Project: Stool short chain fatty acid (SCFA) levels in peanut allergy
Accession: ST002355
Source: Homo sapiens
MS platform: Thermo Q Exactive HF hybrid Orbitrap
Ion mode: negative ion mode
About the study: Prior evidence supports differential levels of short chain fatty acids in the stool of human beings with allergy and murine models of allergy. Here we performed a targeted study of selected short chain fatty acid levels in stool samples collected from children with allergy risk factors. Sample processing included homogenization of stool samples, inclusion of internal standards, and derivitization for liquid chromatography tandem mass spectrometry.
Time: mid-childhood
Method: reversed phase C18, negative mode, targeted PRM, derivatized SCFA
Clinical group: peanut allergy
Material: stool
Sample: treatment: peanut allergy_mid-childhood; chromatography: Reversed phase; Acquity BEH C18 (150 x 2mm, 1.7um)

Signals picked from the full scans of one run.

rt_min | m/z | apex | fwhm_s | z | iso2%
5.16 | 232.915 | 2.2e4 | 34 | - | -
5.16 | 320.904 | 8.1e3 | 38 | - | -
5.16 | 235.852 | 6.4e3 | 2 | - | -
5.16 | 217.958 | 1.0e4 | 4 | - | -
5.16 | 350.147 | 9.0e3 | 1 | - | -
5.16 | 402.997 | 8.4e3 | 2 | - | -
5.16 | 272.925 | 7.1e3 | 17 | - | -
5.16 | 225.062 | 6.8e3 | 11 | - | -
5.16 | 194.933 | 6.6e3 | 7 | - | -
5.16 | 258.819 | 6.2e3 | 2 | - | -
5.16 | 276.992 | 6.0e3 | 3 | - | -
5.17 | 219.923 | 1.7e4 | 4 | - | -
5.17 | 387.944 | 1.4e4 | 4 | - | -
5.17 | 397.973 | 1.2e4 | 4 | - | -
5.17 | 236.002 | 1.0e4 | 13 | - | -
5.17 | 281.026 | 8.3e3 | 11 | - | -
5.17 | 327.078 | 8.2e3 | 3 | - | -
5.17 | 200.880 | 6.8e3 | 5 | - | -
5.17 | 358.810 | 6.2e3 | 3 | - | -
5.17 | 399.054 | 2.3e4 | 3 | - | -
5.17 | 475.989 | 1.5e4 | 4 | - | -
5.17 | 361.056 | 1.3e4 | 3 | - | -
5.17 | 353.857 | 9.4e3 | 7 | - | -
5.17 | 389.941 | 9.2e3 | 3 | - | -
5.17 | 389.025 | 8.1e3 | 2 | - | -
5.17 | 342.844 | 7.5e3 | 3 | - | -
5.17 | 209.066 | 7.5e3 | 5 | - | -
5.17 | 159.886 | 6.7e3 | 6 | - | -
5.18 | 254.892 | 1.7e4 | 7 | - | -
5.18 | 221.950 | 1.2e4 | 4 | - | -
5.18 | 221.921 | 9.0e3 | 3 | - | -
5.18 | 204.993 | 7.0e3 | 2 | - | -
5.18 | 256.822 | 6.1e3 | 5 | - | -
5.18 | 264.909 | 6.0e3 | 3 | - | -
5.18 | 359.970 | 3.8e4 | 4 | - | -
5.18 | 234.761 | 3.8e4 | 5 | - | -
5.18 | 361.967 | 2.7e4 | 4 | - | -
5.18 | 361.046 | 2.4e4 | 3 | - | -
5.18 | 321.037 | 2.3e4 | 3 | - | -
5.18 | 365.004 | 1.1e4 | 5 | - | -
5.18 | 323.034 | 8.3e3 | 2 | - | -
5.18 | 263.849 | 6.4e3 | 7 | - | -
5.18 | 348.056 | 6.3e3 | 2 | - | -
5.18 | 256.890 | 1.3e4 | 7 | - | -
5.18 | 393.037 | 1.3e4 | 3 | - | -
5.18 | 236.759 | 1.3e4 | 5 | - | -
5.18 | 237.907 | 7.8e3 | 29 | - | -
5.18 | 360.978 | 6.3e3 | 2 | - | -
5.18 | 164.835 | 6.1e3 | 10 | - | -
5.19 | 235.862 | 3.0e4 | 6 | - | -
5.19 | 239.887 | 6.6e3 | 16 | - | -
5.19 | 204.937 | 6.4e3 | 4 | - | -
5.20 | 198.922 | 1.1e4 | 35 | - | -
5.20 | 316.849 | 6.6e3 | 4 | - | -
5.20 | 191.930 | 6.5e3 | 4 | - | -
5.20 | 217.013 | 6.2e3 | 27 | - | -
5.20 | 170.943 | 3.5e4 | 1 | - | -
5.20 | 227.901 | 6.8e3 | 7 | - | -
5.20 | 228.994 | 6.7e3 | 8 | - | -
5.20 | 233.856 | 6.4e3 | 3 | - | -
5.20 | 346.802 | 6.1e3 | 5 | - | -
5.21 | 236.887 | 6.3e3 | 3 | - | -
5.21 | 309.121 | 2.7e4 | 3 | - | -
5.22 | 272.035 | 1.6e4 | 3 | - | -
5.22 | 265.094 | 1.5e4 | 4 | - | -
5.22 | 187.097 | 7.2e3 | 10 | - | -
5.22 | 327.860 | 6.3e3 | 14 | - | -
5.22 | 235.850 | 1.0e4 | 9 | - | -
5.22 | 222.911 | 6.6e3 | 5 | - | -
5.23 | 207.984 | 1.1e4 | 6 | - | -
5.23 | 284.071 | 7.0e3 | 3 | - | -
5.23 | 252.995 | 6.5e3 | 7 | - | -
5.23 | 283.929 | 6.3e3 | 22 | - | -
5.23 | 203.013 | 6.3e3 | 16 | - | -
5.23 | 315.833 | 6.2e3 | 3 | - | -
5.23 | 319.888 | 6.0e3 | 17 | - | -
5.24 | 235.991 | 3.1e4 | 6 | - | -
5.24 | 418.846 | 6.6e3 | 10 | - | -
5.24 | 253.010 | 8.2e3 | 2 | - | -
5.24 | 154.014 | 7.7e3 | 4 | - | -
5.24 | 173.996 | 6.3e3 | 2 | - | -
5.24 | 231.854 | 6.1e3 | 6 | - | -
5.25 | 228.963 | 9.0e3 | 40 | - | -
5.25 | 240.903 | 6.5e3 | 12 | - | -
5.25 | 253.904 | 6.1e3 | 7 | - | -
5.26 | 353.857 | 9.5e3 | 6 | - | -
5.26 | 164.035 | 8.1e3 | 24 | - | -
5.26 | 303.168 | 8.5e3 | 2 | - | -
5.26 | 209.020 | 6.8e3 | 4 | - | -
5.27 | 176.951 | 1.0e4 | 59 | - | -
5.27 | 249.964 | 7.0e3 | 6 | - | -
5.27 | 246.936 | 6.6e3 | 3 | - | -
5.27 | 193.815 | 6.5e3 | 12 | - | -
5.27 | 218.866 | 6.0e3 | 15 | - | -
5.27 | 307.105 | 6.9e3 | 1 | - | -
5.28 | 235.861 | 3.0e4 | 13 | - | -
5.28 | 240.871 | 6.4e3 | 18 | - | -
5.28 | 359.871 | 6.3e3 | 16 | - | -
5.28 | 276.880 | 6.8e3 | 6 | - | -
5.28 | 182.988 | 6.5e3 | 5 | - | -
